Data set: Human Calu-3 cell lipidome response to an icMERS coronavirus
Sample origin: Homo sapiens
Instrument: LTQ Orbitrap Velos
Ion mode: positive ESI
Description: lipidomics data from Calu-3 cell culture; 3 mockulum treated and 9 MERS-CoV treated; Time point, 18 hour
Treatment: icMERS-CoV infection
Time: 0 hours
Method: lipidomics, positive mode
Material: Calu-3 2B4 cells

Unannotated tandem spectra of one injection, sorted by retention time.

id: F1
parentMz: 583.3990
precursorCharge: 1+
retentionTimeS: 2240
MZ: [565.480, 522.193, 523.322, 566.515, 564.551, 467.527, 525.241, 547.543, 499.271, 497.928, 259.141, 323.193, 557.621, 402.128, 526.134, 519.579, 574.195, 527.355]
RelativeIntensity: [100, 65, 51, 36, 27, 12, 12, 11, 10, 10, 9, 9, 9, 8, 8, 7, 6, 6]

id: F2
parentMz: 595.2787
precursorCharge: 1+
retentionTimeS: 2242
MZ: [578.328, 577.614, 322.040, 239.301, 576.670, 535.318, 509.943, 559.494, 537.223, 221.256, 363.729, 491.383, 401.123]
RelativeIntensity: [100, 78, 55, 41, 20, 17, 9, 8, 6, 5, 4, 4, 4]

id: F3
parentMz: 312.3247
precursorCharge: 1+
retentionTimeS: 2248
MZ: [294.208, 295.247, 252.141, 253.250, 254.270, 228.286, 97.047, 270.114, 200.101, 249.121, 88.053, 179.216, 144.187, 220.247, 262.240, 181.106, 238.251, 164.102]
RelativeIntensity: [100, 49, 31, 12, 12, 11, 11, 11, 9, 9, 8, 8, 7, 7, 6, 6, 6, 6]

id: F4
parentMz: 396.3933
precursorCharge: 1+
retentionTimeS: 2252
MZ: [378.330, 379.421, 336.312, 368.371, 311.056, 361.327, 253.263, 340.293, 350.320, 285.336, 339.157, 324.304, 282.293, 369.259, 109.033, 314.017, 168.932, 255.304]
RelativeIntensity: [100, 57, 27, 22, 19, 13, 13, 12, 10, 10, 9, 8, 8, 8, 7, 6, 6, 6]

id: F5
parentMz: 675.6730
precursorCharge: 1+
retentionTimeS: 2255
MZ: [184.073, 338.341, 185.077, 303.303, 128.953, 321.315, 554.321, 186.077, 589.319, 280.867, 435.651, 255.823, 223.974, 221.011, 331.076, 594.516, 246.774, 202.053]
RelativeIntensity: [100, 30, 22, 11, 10, 10, 7, 7, 7, 6, 6, 6, 6, 5, 5, 5, 5, 5]

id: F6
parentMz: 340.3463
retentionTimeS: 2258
MZ: [323.364, 305.341, 322.381, 304.352]
RelativeIntensity: [100, 47, 16, 9]

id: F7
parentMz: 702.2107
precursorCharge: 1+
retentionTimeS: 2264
MZ: [445.165, 429.238, 667.231, 371.139, 684.588, 355.161, 685.555, 364.354, 683.664, 503.317, 223.007, 617.112, 296.994, 665.697, 666.489, 641.410, 651.341, 658.213]
RelativeIntensity: [100, 80, 77, 65, 62, 44, 42, 40, 32, 29, 25, 23, 18, 17, 17, 16, 15, 15]

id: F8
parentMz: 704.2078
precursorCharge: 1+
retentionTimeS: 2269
MZ: [184.049, 686.650, 447.143, 669.304, 431.103, 685.679, 373.169, 687.571, 646.602, 429.132, 445.183, 644.574, 619.038, 521.283, 641.376, 668.509, 511.831, 645.852]
RelativeIntensity: [100, 96, 37, 36, 33, 28, 24, 23, 22, 21, 20, 19, 19, 17, 17, 16, 16, 15]

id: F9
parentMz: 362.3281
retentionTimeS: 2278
MZ: [344.232, 345.314, 280.915, 321.092, 277.963, 319.999, 306.325, 327.200, 204.185, 265.126, 189.095, 307.263, 354.151, 318.162, 291.323, 192.154, 150.007, 243.158]
RelativeIntensity: [100, 87, 42, 17, 17, 16, 15, 13, 13, 13, 12, 11, 11, 11, 10, 10, 9, 9]

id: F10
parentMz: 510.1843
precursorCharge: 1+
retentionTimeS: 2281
MZ: [461.090, 237.024, 239.015, 238.006]
RelativeIntensity: [100, 15, 15, 6]

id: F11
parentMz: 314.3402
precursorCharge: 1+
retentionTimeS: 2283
MZ: [296.311, 297.204]
RelativeIntensity: [100, 22]

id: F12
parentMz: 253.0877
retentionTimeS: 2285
MZ: [235.222, 210.980, 194.954, 192.924, 196.098, 236.205, 59.056, 217.123, 169.041, 151.075, 109.062, 138.124, 207.221, 83.060, 179.055, 95.095, 139.038, 71.075]
RelativeIntensity: [100, 50, 41, 34, 21, 18, 14, 10, 10, 9, 9, 7, 7, 7, 6, 6, 6, 6]

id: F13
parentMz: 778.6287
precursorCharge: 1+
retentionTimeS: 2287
MZ: [760.610, 441.325, 719.515, 718.583, 593.710, 735.355, 579.685, 720.878, 761.529, 694.379, 693.239, 692.507, 715.632, 637.625, 743.675, 717.586, 654.863, 722.538]
RelativeIntensity: [100, 73, 56, 53, 48, 41, 38, 36, 28, 22, 18, 18, 17, 17, 16, 16, 16, 16]

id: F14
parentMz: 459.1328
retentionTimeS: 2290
MZ: [237.079, 163.060, 355.069, 221.084, 281.051]
RelativeIntensity: [100, 18, 12, 10, 5]

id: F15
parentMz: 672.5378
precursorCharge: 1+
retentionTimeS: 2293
MZ: [560.410, 475.400, 612.497, 672.541, 613.565, 501.453, 476.435, 655.477, 500.495, 363.281, 518.495, 556.554, 561.411, 657.626]
RelativeIntensity: [100, 79, 44, 16, 12, 12, 9, 7, 7, 5, 5, 5, 5, 4]

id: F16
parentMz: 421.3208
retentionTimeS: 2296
MZ: [403.384, 277.144, 127.041, 276.183, 128.076, 295.252, 85.061, 275.050, 355.410, 309.239, 404.396, 361.294, 385.342, 263.207, 141.047, 129.136, 142.163, 307.207]
RelativeIntensity: [100, 67, 64, 63, 42, 25, 25, 23, 16, 15, 14, 12, 11, 10, 10, 9, 8, 8]

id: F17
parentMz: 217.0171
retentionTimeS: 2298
MZ: [157.048, 199.007, 173.030, 154.995, 176.006, 174.990, 157.964, 189.231, 111.124, 114.025, 115.025]
RelativeIntensity: [100, 75, 66, 49, 20, 19, 11, 8, 8, 7, 5]

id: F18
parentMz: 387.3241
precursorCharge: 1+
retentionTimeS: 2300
MZ: [201.041, 369.286, 370.300, 219.128, 173.041, 202.062, 352.307]
RelativeIntensity: [100, 11, 10, 10, 8, 4, 4]

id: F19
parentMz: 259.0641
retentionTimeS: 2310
MZ: [241.282, 217.080, 199.186, 229.145, 231.283, 201.160, 202.887, 109.015, 175.134, 129.036, 242.261, 211.097, 223.242, 185.140, 159.032, 150.184, 149.129, 137.043]
RelativeIntensity: [100, 33, 21, 21, 17, 15, 12, 11, 9, 8, 8, 8, 7, 7, 6, 5, 5, 5]

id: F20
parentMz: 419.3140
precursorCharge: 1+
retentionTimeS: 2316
MZ: [275.056, 127.023, 293.145, 85.050, 148.968, 261.063, 289.242, 141.063, 113.120]
RelativeIntensity: [100, 78, 37, 26, 10, 10, 8, 7, 7]

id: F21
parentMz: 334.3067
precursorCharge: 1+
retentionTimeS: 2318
MZ: [316.104, 317.195, 238.254, 319.196, 152.090, 298.175, 299.203, 115.060, 274.100, 171.063, 247.192, 276.127, 174.900, 275.299, 304.084, 123.005, 290.011, 251.842]
RelativeIntensity: [100, 27, 22, 15, 14, 14, 11, 10, 10, 10, 10, 10, 10, 10, 9, 8, 7, 7]

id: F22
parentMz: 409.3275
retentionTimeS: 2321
MZ: [391.307, 409.333, 349.202, 373.414, 392.356, 343.402, 297.043, 363.334, 151.072, 123.030, 157.048, 267.154, 350.116, 350.978, 367.294, 347.143, 323.846, 381.346]
RelativeIntensity: [100, 86, 22, 15, 14, 11, 6, 6, 6, 6, 5, 5, 5, 5, 5, 5, 4, 4]

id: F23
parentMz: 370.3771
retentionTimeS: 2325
MZ: [195.036, 116.968, 352.357, 268.949, 329.007, 310.996, 128.953, 300.327]
RelativeIntensity: [100, 11, 9, 8, 7, 7, 5, 5]

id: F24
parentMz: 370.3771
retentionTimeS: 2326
MZ: [352.390, 329.058, 353.267, 295.051, 194.973, 311.223, 310.340, 342.267, 325.743, 289.101, 335.317, 361.048, 355.154, 285.007, 296.347, 324.388, 334.278, 313.266]
RelativeIntensity: [100, 61, 32, 16, 14, 13, 10, 9, 9, 9, 8, 8, 8, 8, 8, 6, 6, 5]

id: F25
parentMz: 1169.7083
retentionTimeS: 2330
MZ: [1152.933, 813.827, 1151.932, 1085.242, 944.423, 1105.579, 481.461, 620.016, 999.763, 980.777, 1167.539, 907.444, 1064.890, 381.197, 1160.867, 1084.575, 1127.359, 784.777]
RelativeIntensity: [100, 88, 55, 51, 51, 43, 40, 39, 36, 35, 32, 31, 30, 29, 24, 18, 17, 17]

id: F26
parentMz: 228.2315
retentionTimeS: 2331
MZ: [211.120, 210.143, 128.020, 193.166, 167.985, 182.196, 170.121, 169.049, 200.153, 185.983, 125.029, 186.993, 185.174, 126.018, 145.876, 153.134, 112.016, 175.198]
RelativeIntensity: [100, 86, 55, 32, 31, 30, 29, 18, 11, 10, 10, 9, 7, 7, 7, 6, 6, 6]

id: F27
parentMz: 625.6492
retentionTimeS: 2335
MZ: [313.329, 312.326, 314.332, 128.953]
RelativeIntensity: [100, 54, 46, 5]

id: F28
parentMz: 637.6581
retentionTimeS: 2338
MZ: [326.360, 312.304, 581.319, 629.112, 619.522, 620.625, 552.948]
RelativeIntensity: [100, 20, 7, 7, 6, 4, 4]

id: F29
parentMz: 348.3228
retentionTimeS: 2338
MZ: [348.324, 206.977, 128.954, 230.142, 164.921, 146.185, 258.026, 108.071]
RelativeIntensity: [100, 16, 12, 5, 5, 4, 4, 4]

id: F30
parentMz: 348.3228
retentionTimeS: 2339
MZ: [330.295, 331.334, 230.223, 263.323, 304.201, 289.219, 342.659, 229.181, 288.136, 272.124, 197.039, 320.203, 261.246, 291.092, 313.328, 287.130, 332.215, 341.373]
RelativeIntensity: [100, 72, 35, 18, 18, 17, 13, 12, 12, 12, 11, 10, 9, 9, 9, 9, 9, 8]

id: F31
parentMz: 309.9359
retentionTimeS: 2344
MZ: [97.100, 128.952, 109.101, 224.971, 226.216, 123.116, 212.199, 192.977, 107.002, 160.837]
RelativeIntensity: [100, 81, 68, 64, 63, 60, 58, 55, 51, 50]

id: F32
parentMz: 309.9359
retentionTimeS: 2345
MZ: [292.187, 291.201, 293.203, 275.207, 254.233, 198.142, 240.267, 250.210, 268.149, 249.104, 170.050, 274.180, 81.089, 193.155, 282.172, 95.061, 111.051, 251.282]
RelativeIntensity: [100, 58, 34, 30, 23, 22, 19, 17, 17, 13, 12, 12, 11, 11, 11, 11, 11, 10]

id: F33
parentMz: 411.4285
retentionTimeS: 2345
MZ: [217.018, 128.953, 164.921, 268.894, 393.315, 329.243, 327.079, 355.656, 149.990, 290.845, 134.910, 355.420, 389.842, 103.097, 132.131]
RelativeIntensity: [100, 45, 16, 12, 8, 8, 7, 6, 6, 6, 6, 6, 6, 6, 6]

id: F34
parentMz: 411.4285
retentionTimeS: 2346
MZ: [393.254, 216.951, 351.130, 394.294, 345.390, 337.227, 327.088, 329.209, 375.338, 326.101, 239.262, 369.227, 367.176, 295.093, 235.215, 383.472, 279.175, 325.219]
RelativeIntensity: [100, 93, 41, 29, 18, 15, 15, 13, 12, 10, 10, 10, 7, 7, 7, 7, 7, 7]

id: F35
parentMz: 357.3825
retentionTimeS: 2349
MZ: [339.294, 340.292, 297.366, 299.131, 315.255, 283.170, 269.131, 245.191, 272.939, 316.235, 321.277, 209.193, 275.019, 348.811, 247.175, 272.178, 300.119, 329.293]
RelativeIntensity: [100, 15, 14, 9, 8, 7, 7, 7, 6, 6, 6, 6, 6, 6, 5, 5, 5, 5]

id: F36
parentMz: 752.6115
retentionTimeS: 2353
MZ: [283.262, 171.138, 184.073, 227.200, 128.953]
RelativeIntensity: [100, 82, 13, 7, 5]

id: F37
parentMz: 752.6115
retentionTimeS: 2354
MZ: [441.325, 734.936, 752.618, 171.085, 735.713, 667.786, 392.390, 227.237, 611.633, 679.684, 690.595, 692.767, 694.630, 693.623, 653.518, 730.859, 415.282, 709.362]
RelativeIntensity: [100, 52, 45, 45, 38, 30, 22, 19, 16, 15, 13, 13, 12, 12, 11, 10, 10, 9]

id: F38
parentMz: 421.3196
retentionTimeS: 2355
MZ: [403.377, 277.150, 276.219, 127.095, 404.399, 295.240, 361.261, 128.082, 275.124, 294.211, 85.087, 151.085, 293.213, 262.181, 377.220, 267.250, 71.067, 149.009]
RelativeIntensity: [100, 48, 48, 37, 34, 25, 21, 19, 18, 14, 13, 10, 9, 8, 8, 8, 8, 7]

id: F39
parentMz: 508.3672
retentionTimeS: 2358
MZ: [314.332, 490.463, 491.436, 459.186]
RelativeIntensity: [100, 25, 12, 6]

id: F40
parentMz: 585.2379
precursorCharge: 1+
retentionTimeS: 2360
MZ: [568.045, 211.102, 339.955]
RelativeIntensity: [100, 30, 25]

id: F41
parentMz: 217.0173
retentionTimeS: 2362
MZ: [157.017, 173.024, 199.086, 154.893, 157.987, 176.027, 175.011, 114.989, 200.117, 111.053]
RelativeIntensity: [100, 54, 51, 40, 11, 10, 6, 5, 4, 4]

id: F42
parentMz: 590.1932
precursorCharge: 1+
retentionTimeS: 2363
MZ: [573.534, 572.553, 571.551, 505.103, 460.337, 531.413, 532.503, 529.511, 544.844, 555.489, 501.553, 447.449, 464.225, 516.711, 506.047, 527.689, 525.557, 199.247]
RelativeIntensity: [100, 78, 37, 21, 16, 14, 13, 11, 9, 8, 8, 8, 7, 7, 7, 6, 6, 6]

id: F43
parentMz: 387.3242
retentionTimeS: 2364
MZ: [201.106, 369.351, 173.030, 219.130]
RelativeIntensity: [100, 13, 9, 8]

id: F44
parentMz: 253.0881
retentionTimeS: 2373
MZ: [235.143, 211.009, 192.990, 194.893, 196.131, 236.287, 59.017, 217.207, 169.003, 207.214, 178.135, 95.076, 151.005, 176.936]
RelativeIntensity: [100, 54, 35, 28, 18, 16, 15, 14, 9, 8, 7, 6, 5, 4]

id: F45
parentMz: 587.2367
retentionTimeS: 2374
MZ: [570.282, 569.552, 211.134, 568.609, 342.066, 527.396, 474.508, 447.481, 529.595, 341.079, 501.811, 485.469, 212.182, 551.584, 528.583, 531.301, 511.549, 550.593]
RelativeIntensity: [100, 65, 26, 22, 19, 18, 12, 11, 10, 10, 9, 8, 8, 7, 7, 7, 6, 6]

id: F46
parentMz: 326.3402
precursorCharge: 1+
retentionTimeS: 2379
MZ: [308.247, 250.946, 266.120, 309.237, 267.005, 284.339, 298.310, 175.027, 290.295, 241.092, 291.209, 128.971, 183.158, 294.284, 242.136, 284.984, 206.037, 268.083]
RelativeIntensity: [100, 60, 40, 35, 21, 17, 13, 11, 9, 8, 8, 7, 6, 6, 5, 5, 5, 4]

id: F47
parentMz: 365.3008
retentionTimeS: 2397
MZ: [365.304, 109.101, 123.116, 95.085, 128.953, 347.329, 137.132, 206.976, 232.884, 175.204, 347.262, 178.028, 111.116, 179.179, 355.719, 94.111, 187.824]
RelativeIntensity: [100, 11, 10, 9, 8, 7, 6, 5, 4, 4, 4, 4, 4, 4, 4, 4, 4]

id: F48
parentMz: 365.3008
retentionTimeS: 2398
MZ: [347.389, 348.365, 329.329, 305.366, 307.277, 323.331, 203.203, 269.296, 123.061, 165.140, 289.353, 239.211, 321.196, 149.108]
RelativeIntensity: [100, 27, 15, 14, 12, 7, 7, 5, 5, 5, 4, 4, 4, 4]

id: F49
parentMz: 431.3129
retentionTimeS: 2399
MZ: [413.297, 307.128, 343.040, 124.978, 320.870, 318.879, 141.048, 289.092, 272.945, 414.389, 291.134, 312.229, 371.241, 373.122, 293.102, 346.062, 208.881, 311.173]
RelativeIntensity: [100, 85, 82, 75, 66, 59, 58, 39, 38, 35, 31, 25, 25, 23, 21, 19, 19, 19]

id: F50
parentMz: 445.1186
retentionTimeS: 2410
MZ: [341.017, 359.027, 149.044, 193.086, 147.065, 128.953, 427.356, 324.988, 418.046, 103.078, 182.871, 413.896, 130.826, 96.000, 95.076]
RelativeIntensity: [100, 47, 20, 16, 15, 12, 10, 8, 6, 6, 6, 6, 5, 5, 5]

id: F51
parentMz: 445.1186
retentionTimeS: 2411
MZ: [429.085, 427.423, 341.099, 437.032, 385.237]
RelativeIntensity: [100, 20, 5, 5, 4]

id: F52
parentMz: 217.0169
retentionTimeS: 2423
MZ: [157.014, 199.042, 172.950, 155.038, 111.024, 129.035, 158.032, 175.993, 175.006, 147.122, 156.185]
RelativeIntensity: [100, 57, 56, 29, 10, 6, 6, 6, 6, 5, 4]

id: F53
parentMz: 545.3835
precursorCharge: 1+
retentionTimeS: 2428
MZ: [527.516, 487.439, 528.466, 485.302, 461.007, 526.768, 509.447, 463.312, 510.509, 359.009, 482.400, 471.562, 445.383, 459.990, 393.272, 502.759, 351.250, 501.396]
RelativeIntensity: [100, 41, 39, 31, 24, 22, 18, 15, 14, 13, 12, 11, 10, 10, 9, 9, 8, 8]

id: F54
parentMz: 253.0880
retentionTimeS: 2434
MZ: [196.169, 168.984, 229.923, 236.200, 108.926, 138.128, 116.968, 239.918, 235.167, 178.158, 235.218, 195.037, 132.963, 139.111, 211.031, 193.003, 150.956, 178.863]
RelativeIntensity: [100, 91, 36, 36, 33, 24, 24, 23, 18, 18, 17, 15, 15, 13, 13, 11, 11, 8]

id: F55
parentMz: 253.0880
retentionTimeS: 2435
MZ: [235.134, 211.025, 192.993, 195.026, 59.019, 236.215, 217.198, 168.983, 178.110, 153.061, 150.976, 138.031, 194.162, 177.041, 207.144, 189.183, 109.077, 209.139]
RelativeIntensity: [100, 86, 52, 52, 27, 15, 15, 12, 10, 8, 7, 7, 6, 6, 5, 5, 5, 5]

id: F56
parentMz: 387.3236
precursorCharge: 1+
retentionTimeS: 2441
MZ: [201.048, 387.324, 369.320, 172.997, 219.131, 243.195, 217.130]
RelativeIntensity: [100, 53, 12, 8, 7, 7, 5]

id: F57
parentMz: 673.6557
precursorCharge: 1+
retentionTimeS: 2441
MZ: [348.323, 184.073, 529.354, 556.382, 128.954, 136.165, 549.628, 362.127, 104.106, 589.984, 624.764, 590.604, 392.753, 100.109, 272.164, 594.488, 387.049]
RelativeIntensity: [100, 48, 13, 10, 7, 7, 7, 6, 6, 6, 5, 5, 5, 5, 5, 5, 5]

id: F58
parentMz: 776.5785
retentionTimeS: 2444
MZ: [183.972, 758.618, 591.679, 577.571, 614.569, 759.598]
RelativeIntensity: [100, 39, 32, 15, 5, 4]

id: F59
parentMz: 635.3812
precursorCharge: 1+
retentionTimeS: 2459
MZ: [457.249, 401.187, 579.322, 523.259, 345.124, 635.382, 429.218, 373.154]
RelativeIntensity: [100, 91, 31, 22, 17, 11, 10, 4]

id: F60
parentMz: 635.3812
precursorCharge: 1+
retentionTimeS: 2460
MZ: [579.320, 457.226, 513.305, 523.246, 617.464]
RelativeIntensity: [100, 33, 11, 4, 4]

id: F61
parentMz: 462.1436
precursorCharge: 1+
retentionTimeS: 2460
MZ: [128.953, 341.018, 182.907, 287.744, 408.003]
RelativeIntensity: [100, 54, 33, 29, 25]

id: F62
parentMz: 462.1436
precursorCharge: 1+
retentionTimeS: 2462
MZ: [445.163, 444.508, 443.438, 377.122, 402.163, 403.221]
RelativeIntensity: [100, 44, 14, 10, 6, 5]

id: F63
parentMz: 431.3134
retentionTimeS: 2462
MZ: [98.984, 149.023, 343.014, 208.953, 125.132, 311.294, 361.026, 210.950, 128.953, 312.297, 311.260, 375.209, 372.960, 164.920, 341.016, 158.803, 202.162, 108.980]
RelativeIntensity: [100, 49, 39, 39, 22, 21, 20, 20, 19, 12, 12, 9, 9, 7, 7, 5, 5, 5]

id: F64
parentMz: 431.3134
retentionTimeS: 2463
MZ: [125.040, 413.277, 320.957, 343.085, 318.955, 289.159, 307.193, 273.222, 141.006, 311.344, 414.354, 312.284, 341.111, 237.110, 85.082, 375.349, 344.038, 149.051]
RelativeIntensity: [100, 90, 79, 74, 67, 61, 51, 46, 36, 31, 23, 22, 16, 14, 13, 13, 12, 12]

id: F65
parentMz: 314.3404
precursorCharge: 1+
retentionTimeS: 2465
MZ: [296.301, 314.343, 297.206]
RelativeIntensity: [100, 96, 8]

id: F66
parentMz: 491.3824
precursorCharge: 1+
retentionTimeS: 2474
MZ: [473.461, 431.389, 433.158, 474.492, 405.924, 455.113, 270.239, 347.728, 472.665, 406.970, 389.284, 417.379, 449.354, 434.774, 462.491, 307.159, 437.350, 151.100]
RelativeIntensity: [100, 36, 33, 21, 14, 12, 12, 9, 9, 9, 7, 6, 5, 5, 5, 4, 4, 4]

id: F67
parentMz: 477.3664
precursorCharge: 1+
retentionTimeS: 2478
MZ: [459.410, 460.385, 417.388, 418.789, 431.658, 441.467, 416.704, 421.384, 468.840, 373.281, 337.265, 433.437, 403.303]
RelativeIntensity: [100, 38, 12, 9, 7, 7, 7, 7, 7, 5, 5, 4, 4]

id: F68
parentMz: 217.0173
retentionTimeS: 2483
MZ: [156.978, 199.115, 172.977, 155.045, 175.931, 175.172, 189.194, 129.089, 115.022, 157.888, 147.082, 180.852, 160.990]
RelativeIntensity: [100, 50, 45, 35, 12, 11, 8, 5, 5, 5, 5, 5, 4]

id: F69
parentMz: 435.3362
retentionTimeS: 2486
MZ: [417.435, 126.994, 276.133, 295.272, 141.134, 277.201, 377.339, 294.155, 290.156, 142.115, 128.094, 418.440, 323.102, 85.117, 291.214, 275.250, 308.262, 324.739]
RelativeIntensity: [100, 31, 30, 30, 28, 25, 23, 23, 22, 21, 20, 19, 18, 17, 17, 11, 11, 10]

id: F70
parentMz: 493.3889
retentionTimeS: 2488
MZ: [475.464, 476.391, 433.369, 405.432, 447.486, 436.038, 437.316, 451.373, 409.047, 381.376]
RelativeIntensity: [100, 16, 14, 8, 7, 6, 6, 6, 5, 4]

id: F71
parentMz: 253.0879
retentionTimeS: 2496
MZ: [235.151, 210.974, 194.966, 192.971, 196.212, 217.201, 236.262, 59.067, 207.113, 138.152, 123.109, 169.100, 151.054, 139.154]
RelativeIntensity: [100, 49, 48, 24, 20, 13, 13, 12, 12, 10, 9, 6, 5, 4]

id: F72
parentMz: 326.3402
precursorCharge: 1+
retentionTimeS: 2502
MZ: [308.297, 250.986, 309.266, 266.140, 267.144, 284.283, 245.021, 240.947, 298.291, 211.158, 238.210, 127.088, 175.039, 268.114, 280.222, 242.273, 85.110, 123.013]
RelativeIntensity: [100, 98, 45, 41, 39, 31, 19, 15, 12, 11, 11, 11, 10, 10, 9, 9, 9, 9]

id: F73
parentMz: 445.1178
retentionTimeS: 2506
MZ: [429.041, 427.364, 307.222, 289.237, 139.017, 341.068, 166.994]
RelativeIntensity: [100, 25, 18, 7, 6, 6, 5]

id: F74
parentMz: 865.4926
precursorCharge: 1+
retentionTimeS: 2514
MZ: [865.494, 509.203, 527.214, 463.219, 481.229, 124.937, 142.948, 198.974, 176.992, 537.258, 373.212, 583.240]
RelativeIntensity: [100, 47, 34, 32, 32, 17, 8, 7, 7, 5, 4, 3]
